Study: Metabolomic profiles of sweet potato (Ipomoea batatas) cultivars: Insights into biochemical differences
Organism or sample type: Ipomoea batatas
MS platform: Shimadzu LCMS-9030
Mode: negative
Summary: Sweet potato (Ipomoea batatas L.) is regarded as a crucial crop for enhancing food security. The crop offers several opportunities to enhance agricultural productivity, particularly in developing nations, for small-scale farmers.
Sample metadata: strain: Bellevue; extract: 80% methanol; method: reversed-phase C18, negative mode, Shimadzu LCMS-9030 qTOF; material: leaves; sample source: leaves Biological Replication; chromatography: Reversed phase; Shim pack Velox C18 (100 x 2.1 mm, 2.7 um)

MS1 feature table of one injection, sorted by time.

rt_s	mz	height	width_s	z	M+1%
437	596.1937	8.6e2	2	-	-
437	397.2272	3.2e3	9	-	-
437	719.2600	1.2e3	5	-	-
437	596.1580	1.1e3	1	-	-
437	423.1475	8.6e2	7	-	-
438	553.3168	1.5e3	4	1	42
438	144.9231	1.2e3	10	-	-
438	581.4579	1.0e3	2	-	-
438	495.1323	9.4e2	7	-	-
438	953.4809	8.7e2	3	-	-
438	580.4295	2.4e3	1	-	-
438	493.1361	1.8e3	6	-	-
438	653.2602	1.6e3	7	-	-
438	595.4152	1.4e3	2	-	-
438	463.2476	1.2e3	8	-	-
438	579.2338	1.0e3	3	3	68
438	561.1244	9.7e2	5	-	-
438	595.5210	8.2e2	2	-	-
438	579.7134	1.1e3	1	-	-
438	464.1518	1.9e3	7	1	46
438	596.4148	1.6e3	2	-	-
438	425.2704	1.6e3	5	1	37
438	248.9606	1.5e3	6	-	-
438	819.7167	1.3e3	2	-	-
438	423.2294	8.8e2	5	-	-
438	398.2305	8.8e2	6	-	-
439	535.3867	2.1e3	6	-	-
439	112.9853	2.0e3	6	-	-
439	457.3727	9.6e2	6	-	-
439	873.4490	1.7e3	6	-	-
439	952.4828	1.2e3	4	-	-
439	413.1932	9.5e2	6	-	-
439	117.9281	9.3e2	7	-	-
439	657.3689	3.2e3	6	1	41
439	580.1446	2.9e3	2	1	32
439	427.1445	2.5e3	6	1	31
439	640.3703	2.0e3	6	-	-
439	375.1487	1.8e3	5	-	-
439	580.5421	1.2e3	3	2	69
439	716.2625	1.0e3	9	-	-
439	422.1433	1.0e3	6	-	-
439	799.2528	9.3e2	7	-	-
439	278.2208	2.6e3	7	-	-
439	812.5018	2.5e3	7	1	32
439	422.2309	2.1e3	6	-	-
439	819.6802	1.4e3	4	-	-
439	580.9523	1.4e3	3	-	-
440	822.5380	1.8e3	9	-	-
440	649.2766	1.6e3	10	-	-
440	579.9302	1.3e3	3	-	-
440	313.1698	1.1e3	2	-	-
440	595.5539	8.7e2	5	-	-
440	540.3320	8.4e2	5	-	-
440	441.2537	2.4e3	6	1	25
440	596.4458	1.7e3	3	-	-
440	580.3937	1.1e3	5	2	72
440	579.5337	1.5e3	1	-	-
440	579.7000	1.0e3	2	-	-
440	581.4634	9.1e2	3	-	-
440	579.8875	8.9e2	2	-	-
440	648.2768	3.4e3	11	-	-
440	715.2598	2.3e3	11	-	-
440	579.4617	2.1e3	3	-	-
440	406.1460	1.5e3	9	-	-
440	596.4305	1.0e3	2	-	-
440	316.9486	1.0e3	6	-	-
440	696.3716	9.2e2	6	-	-
440	100.9331	3.2e3	9	-	-
440	426.1523	1.3e3	7	-	-
440	783.2476	1.1e3	9	-	-
440	581.1102	9.9e2	2	-	-
441	567.2858	1.7e3	10	1	44
441	579.5594	1.4e3	2	-	-
441	820.6793	1.2e3	6	-	-
441	936.4589	8.2e2	4	-	-
441	906.4781	1.3e3	5	-	-
441	581.4125	1.2e3	2	-	-
441	874.4508	9.5e2	7	-	-
441	579.7924	8.6e2	2	-	-
441	567.3513	1.2e3	7	-	-
441	820.7059	1.1e3	5	-	-
441	506.3265	1.8e3	5	1	41
441	836.5187	1.2e3	5	-	-
441	938.4558	9.8e2	4	-	-
441	580.0557	8.2e2	1	-	-
442	580.4308	2.9e3	3	1	22
442	580.1735	2.5e3	2	1	44
442	475.2633	1.2e3	6	-	-
442	820.7207	1.1e3	2	-	-
442	977.5363	1.1e3	3	1	64
442	581.0740	1.0e3	5	-	-
442	579.0827	8.3e2	2	-	-
442	869.5222	1.3e3	7	-	-
442	580.0914	1.1e3	1	-	-
442	579.5434	1.0e3	3	-	-
442	905.4760	1.9e3	6	-	-
443	501.2249	1.9e3	3	-	-
443	446.1359	9.3e2	3	-	-
443	596.4086	1.1e3	3	-	-
443	612.2549	1.1e3	3	-	-
443	871.5008	9.5e2	7	-	-
444	581.2117	3.2e3	3	1	29
444	579.1965	1.8e3	1	-	-
444	580.1746	1.1e3	2	-	-
444	878.4080	9.3e2	18	-	-
444	485.2795	8.6e2	11	-	-
444	445.9637	1.3e3	1	-	-
444	580.3948	1.1e3	2	-	-
444	595.1752	1.9e3	4	-	-
444	477.4187	1.7e3	2	-	-
445	477.4014	2.1e3	3	-	-
445	446.2045	1.6e3	1	-	-
445	580.4104	9.5e2	2	-	-
445	944.5058	2.1e3	7	1	52
445	445.5471	1.8e3	1	-	-
445	599.1704	1.7e3	8	-	-
445	877.4042	1.6e3	18	-	-
445	585.1552	1.2e3	18	-	-
445	433.3466	8.2e2	3	-	-
445	595.1264	8.2e2	2	-	-
445	596.4307	1.0e3	4	-	-
445	579.1220	9.6e2	2	-	-
445	981.4506	1.1e3	6	-	-
445	433.3617	9.4e2	1	-	-
445	901.4650	9.4e2	5	-	-
446	579.1903	2.2e3	5	-	-
446	447.3305	1.1e3	4	-	-
446	446.9716	1.0e3	16	2	73
446	544.1608	9.7e2	3	-	-
446	445.7602	2.8e3	3	-	-
446	580.1343	1.3e3	3	-	-
446	586.1630	1.1e3	18	1	51
446	448.0813	9.3e2	13	-	-
446	879.4813	2.7e3	10	1	49
446	580.1854	9.1e2	2	-	-
446	447.1235	8.8e2	3	-	-
446	580.4465	8.8e2	2	-	-
446	446.0724	2.5e3	14	2	87
446	579.4265	1.9e3	2	-	-
446	579.4121	1.8e3	5	-	-
446	595.1653	1.7e3	5	-	-
446	566.1352	1.6e3	10	-	-
446	481.4906	1.2e3	7	-	-
446	447.5248	1.1e3	7	-	-
446	448.0466	9.0e2	10	-	-
446	447.7577	9.0e2	8	-	-
446	446.7466	2.2e3	9	-	-
446	446.6002	2.1e3	15	-	-
446	446.8675	1.7e3	10	-	-
446	447.7212	1.2e3	2	-	-
446	482.8271	8.6e2	2	-	-
447	446.4226	1.9e3	6	-	-
447	447.0361	1.6e3	12	-	-
447	579.1397	1.1e3	2	-	-
447	476.2072	1.1e3	2	-	-
447	481.3892	2.6e3	3	2	29
447	445.9006	2.5e3	9	-	-
447	446.0226	2.4e3	8	-	-
447	446.8368	2.1e3	11	3	61
447	446.1275	1.6e3	5	-	-
447	447.6392	1.4e3	9	-	-
447	545.3094	1.1e3	1	-	-
447	482.4005	1.1e3	2	-	-
447	481.4706	9.7e2	2	-	-
447	482.9229	8.2e2	3	-	-
447	445.5114	3.2e3	3	-	-
447	445.5759	2.9e3	9	-	-
447	445.8822	2.1e3	8	-	-
447	922.5218	1.6e3	3	-	-
447	578.2075	1.2e3	6	-	-
447	482.7235	9.4e2	2	-	-
447	446.1997	3.4e3	8	2	63
447	445.9228	3.2e3	8	-	-
447	446.1462	2.2e3	8	-	-
447	447.1001	2.1e3	7	-	-
447	446.6474	2.1e3	9	2	60
447	927.5023	2.0e3	6	-	-
447	958.5457	1.8e3	6	1	54
447	477.1532	8.3e2	2	2	53
448	445.6532	2.7e3	8	-	-
448	446.4947	2.4e3	16	-	-
448	446.5222	2.1e3	14	-	-
448	446.8036	2.0e3	11	1	34
448	915.4804	1.8e3	2	-	-
448	447.0691	1.8e3	10	-	-
448	447.0020	1.5e3	10	-	-
448	447.2044	1.3e3	11	-	-
448	446.9206	1.0e3	5	-	-
448	606.0785	9.0e2	7	-	-
448	447.9828	8.4e2	10	-	-
448	445.8347	3.3e3	6	-	-
448	446.7216	2.7e3	10	-	-
448	543.1676	2.0e3	8	-	-
448	482.3825	1.9e3	7	2	34
448	447.3743	1.4e3	3	-	-
448	446.4685	1.3e3	9	-	-
448	583.1861	1.2e3	5	-	-
448	481.3626	1.2e3	7	-	-
448	447.7834	8.9e2	7	-	-
448	448.0137	8.2e2	9	-	-
448	445.7105	3.3e3	7	-	-
448	446.3741	2.7e3	10	-	-
448	445.9472	2.2e3	8	-	-
448	548.1671	1.3e3	7	-	-
448	476.3859	1.3e3	10	-	-
448	564.1366	3.3e3	9	-	-
448	555.4003	1.5e3	21	-	-
448	446.8951	1.3e3	9	-	-
448	579.3982	1.1e3	2	-	-
448	447.4978	1.0e3	9	-	-
448	556.4634	8.2e2	2	-	-
448	278.1554	2.7e3	1	-	-
448	446.6269	2.2e3	11	-	-
448	595.4179	1.9e3	2	-	-
448	446.5468	1.7e3	14	-	-
448	445.6207	1.6e3	9	-	-
448	928.5074	1.0e3	6	-	-
449	446.1736	2.7e3	9	-	-
449	446.7743	2.4e3	10	-	-
449	556.4135	2.3e3	1	-	-
449	963.5243	1.9e3	6	-	-
449	447.6101	1.3e3	14	-	-
449	923.5247	8.2e2	6	-	-
449	446.0010	2.5e3	7	-	-
449	555.5527	2.3e3	2	-	-
449	446.4479	1.2e3	9	-	-
449	555.9004	1.2e3	2	-	-
449	557.0020	9.9e2	7	-	-
449	446.6724	2.6e3	10	-	-
449	446.3225	2.2e3	12	-	-
449	447.5813	1.6e3	5	-	-
449	447.6687	1.5e3	7	2	38
449	565.1396	1.2e3	11	-	-
449	447.4667	9.1e2	8	-	-
449	600.1697	8.4e2	9	-	-
449	446.3466	2.6e3	14	1	46
449	445.6043	2.0e3	8	-	-
449	446.9429	1.0e3	3	-	-
449	556.6608	9.0e2	1	-	-
450	556.1508	1.8e3	2	-	-
450	555.9184	1.2e3	3	-	-
450	556.7765	1.0e3	4	3	82
450	557.0732	1.0e3	6	-	-
450	556.8611	1.0e3	4	-	-
450	556.5294	2.3e3	2	-	-
450	555.9714	2.0e3	3	-	-
450	556.0696	1.4e3	2	2	43
450	556.8083	1.2e3	11	-	-
450	555.6883	1.0e3	2	-	-
450	556.6900	1.1e3	6	-	-
450	482.8551	9.0e2	3	-	-
450	555.8482	1.6e3	1	-	-
450	556.9164	1.6e3	3	-	-
450	447.6943	1.2e3	8	-	-
450	556.7212	1.1e3	4	-	-
450	556.8526	1.6e3	2	-	-
450	555.6540	1.5e3	1	-	-
450	556.4956	1.4e3	3	-	-
450	447.5467	1.2e3	5	-	-
450	555.6076	1.1e3	3	-	-
450	544.1641	9.8e2	5	-	-
450	695.2128	8.4e2	12	-	-
451	555.6979	1.2e3	2	-	-
451	655.2108	9.6e2	4	-	-
451	544.1706	8.9e2	2	-	-
451	966.5860	8.3e2	9	-	-
451	445.7614	2.7e3	3	-	-
451	446.3938	2.7e3	12	-	-
451	445.5320	2.5e3	2	-	-
451	555.8227	1.5e3	2	-	-
451	555.7772	1.4e3	2	-	-
451	608.0767	9.6e2	5	-	-
451	556.0959	1.6e3	4	-	-
451	556.1513	2.7e3	2	-	-
451	543.2142	2.7e3	18	-	-
451	556.2032	1.9e3	4	-	-
451	555.5353	1.6e3	3	-	-
451	556.9440	1.5e3	6	2	77
451	445.1041	1.1e3	2	-	-
452	556.8868	1.1e3	5	-	-
452	448.1148	9.3e2	15	-	-
452	556.4156	3.2e3	2	-	-
452	556.2303	1.7e3	4	-	-
452	353.2495	1.6e3	6	-	-
452	636.2564	1.4e3	5	-	-
452	595.4022	1.1e3	1	-	-
452	555.5705	2.4e3	1	2	47
452	445.5096	2.0e3	1	-	-
452	555.9897	1.2e3	2	-	-
452	445.1417	1.2e3	2	-	-
452	447.1227	9.1e2	8	-	-
452	278.1293	8.2e2	1	-	-
452	445.9707	2.2e3	1	-	-
452	559.2910	1.6e3	6	-	-
452	556.0427	1.4e3	3	-	-
452	481.7269	8.8e2	6	-	-
453	556.1758	1.9e3	3	-	-
453	555.5213	1.5e3	2	-	-
453	445.9904	1.3e3	2	-	-
453	557.1661	1.2e3	2	-	-
453	555.8747	1.2e3	2	-	-
453	555.6835	1.2e3	3	-	-
453	446.4222	1.1e3	2	-	-
453	555.6094	1.1e3	1	-	-
453	555.8146	1.0e3	2	-	-
453	555.8025	1.3e3	2	-	-
453	556.5372	1.1e3	2	-	-
453	557.3911	8.3e2	3	-	-
454	555.0710	9.8e2	2	-	-
454	367.2641	9.1e2	6	-	-
454	445.8822	1.3e3	2	-	-
454	555.7286	1.2e3	3	-	-
454	556.5236	8.6e2	3	-	-
454	408.2248	1.5e3	9	-	-
454	555.9426	9.2e2	2	-	-
455	635.2527	3.1e3	6	-	-
455	555.4837	1.2e3	2	-	-
455	447.5809	1.1e3	9	-	-
455	555.8722	9.8e2	2	-	-
455	556.8373	8.8e2	5	-	-
455	556.4307	2.8e3	2	-	-
455	445.5468	2.2e3	6	-	-
455	446.2045	1.6e3	3	-	-
455	278.1590	1.6e3	2	-	-
455	556.2165	1.3e3	2	-	-
455	625.2756	9.5e2	14	-	-
455	556.0432	9.1e2	2	-	-
455	607.2573	8.3e2	6	-	-
456	503.1955	1.5e3	10	-	-
456	649.1993	1.3e3	7	-	-
456	445.6360	1.1e3	7	-	-
456	515.2304	1.0e3	16	-	-
456	445.9782	2.8e3	4	-	-
456	408.1615	1.4e3	8	-	-
456	446.0526	1.3e3	2	-	-
456	446.8958	1.2e3	2	-	-
456	642.3972	3.0e3	4	1	43
456	279.2328	2.4e3	6	1	24
456	556.1512	2.1e3	2	-	-
456	528.1602	1.5e3	5	1	51
456	445.8995	1.4e3	3	-	-
456	555.0832	9.9e2	4	-	-
456	661.4002	8.1e2	6	-	-
456	327.1840	1.6e3	13	-	-
456	445.1410	1.2e3	2	-	-
456	447.7175	8.5e2	3	-	-
457	445.9704	2.2e3	2	-	-
457	445.7651	2.0e3	3	-	-
457	427.1643	1.6e3	6	-	-
457	447.5247	8.7e2	3	-	-
457	445.1714	1.4e3	2	-	-
457	555.5095	1.4e3	5	2	83
457	445.1603	1.1e3	1	-	-
457	716.3749	9.0e2	8	-	-
457	445.8723	1.9e3	1	-	-
457	651.2481	1.3e3	5	1	59
457	446.0679	9.2e2	2	-	-
458	482.3917	2.0e3	1	-	-
458	134.8943	1.7e3	17	-	-
458	565.1948	1.3e3	16	-	-
458	556.4641	8.3e2	2	-	-
458	715.3717	2.0e3	7	-	-
458	445.6023	1.8e3	2	-	-
458	927.5024	1.6e3	7	-	-
458	445.8378	1.3e3	1	-	-
458	482.8019	1.2e3	8	-	-
458	481.8125	9.0e2	3	-	-
458	557.3917	8.9e2	1	-	-
458	132.9232	8.4e2	7	-	-
458	556.1811	2.0e3	5	-	-
458	445.9163	1.4e3	2	-	-
458	555.7801	9.2e2	3	-	-
458	482.1392	8.5e2	3	-	-
459	445.3882	2.8e3	7	-	-
459	445.9621	1.8e3	2	-	-
459	555.5874	1.1e3	2	-	-
459	482.0875	8.6e2	3	-	-
459	482.8561	8.3e2	2	-	-
459	482.3712	2.4e3	1	-	-
459	555.5338	2.1e3	3	2	37
459	482.0394	1.4e3	1	-	-
459	481.7684	1.2e3	1	-	-
459	556.9415	1.1e3	3	2	98
459	555.6098	9.4e2	3	-	-
459	482.1934	8.9e2	2	-	-
459	445.5944	1.7e3	2	-	-
459	482.5943	1.2e3	2	-	-
459	446.1160	1.2e3	1	-	-
459	928.5067	1.0e3	6	-	-
459	557.1929	8.4e2	4	-	-
459	446.2041	1.9e3	1	-	-
459	445.6187	1.2e3	1	-	-
459	555.9066	9.6e2	2	-	-
460	624.2765	1.9e3	15	-	-
460	985.5060	1.9e3	6	-	-
460	481.8591	1.2e3	2	-	-
460	482.7502	1.0e3	5	-	-
460	446.0358	9.6e2	2	-	-
460	617.2333	1.9e3	8	-	-
460	559.2926	1.6e3	4	-	-
